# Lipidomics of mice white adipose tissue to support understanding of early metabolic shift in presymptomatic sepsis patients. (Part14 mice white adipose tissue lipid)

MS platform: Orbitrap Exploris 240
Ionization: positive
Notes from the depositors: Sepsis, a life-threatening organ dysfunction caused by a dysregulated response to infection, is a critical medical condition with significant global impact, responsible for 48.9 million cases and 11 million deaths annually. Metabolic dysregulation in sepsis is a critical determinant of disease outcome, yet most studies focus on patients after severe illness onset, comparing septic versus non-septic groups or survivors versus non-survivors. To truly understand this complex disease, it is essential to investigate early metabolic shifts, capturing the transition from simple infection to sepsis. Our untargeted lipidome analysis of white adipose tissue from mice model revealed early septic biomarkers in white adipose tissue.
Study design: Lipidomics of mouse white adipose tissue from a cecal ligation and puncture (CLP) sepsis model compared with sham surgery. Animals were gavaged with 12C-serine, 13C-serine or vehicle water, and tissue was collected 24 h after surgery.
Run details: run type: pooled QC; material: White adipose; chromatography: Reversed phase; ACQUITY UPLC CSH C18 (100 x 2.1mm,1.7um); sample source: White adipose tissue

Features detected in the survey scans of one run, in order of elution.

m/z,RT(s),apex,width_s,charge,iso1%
674.512,536,4.8e6,10,1,40
766.537,536,7.4e5,11,1,58
794.606,537,3.2e6,13,1,49
1149.215,539,2.0e6,10,-,-
1239.156,539,6.7e5,9,-,-
969.257,539,6.5e5,5,1,68
1146.217,539,2.8e6,10,1,107
1088.145,539,8.7e5,9,1,75
1131.185,539,7.2e5,11,-,-
1132.201,540,5.4e6,11,1,98
615.498,540,1.4e6,8,1,42
913.201,540,1.0e6,7,1,90
1087.144,540,7.3e5,9,-,-
660.556,541,5.2e6,8,1,48
674.572,541,2.9e6,8,1,54
1136.197,541,2.2e6,10,1,54
1150.214,541,1.3e6,9,1,49
1251.972,541,1.0e6,6,1,80
661.481,541,6.6e5,8,1,46
702.214,542,2.6e6,221,-,-
656.525,542,9.0e5,9,1,45
1125.101,542,8.6e5,11,1,87
704.212,543,1.1e6,100,-,-
782.570,543,6.8e5,6,-,-
746.509,543,1.5e6,10,1,47
810.601,545,8.3e6,10,1,50
798.599,545,9.2e5,14,1,52
1088.250,545,1.2e6,12,-,-
909.227,546,2.9e6,9,-,-
802.163,546,2.1e6,10,1,77
908.239,546,1.6e6,9,-,-
731.606,547,7.4e6,10,1,46
801.162,547,2.4e6,9,-,-
745.593,547,2.1e6,13,-,-
982.312,547,5.6e6,9,1,96
910.221,547,4.1e6,12,1,84
886.342,547,2.7e6,8,1,74
947.178,547,1.6e6,8,1,91
1086.250,547,1.3e6,12,1,107
954.154,547,1.1e6,12,1,93
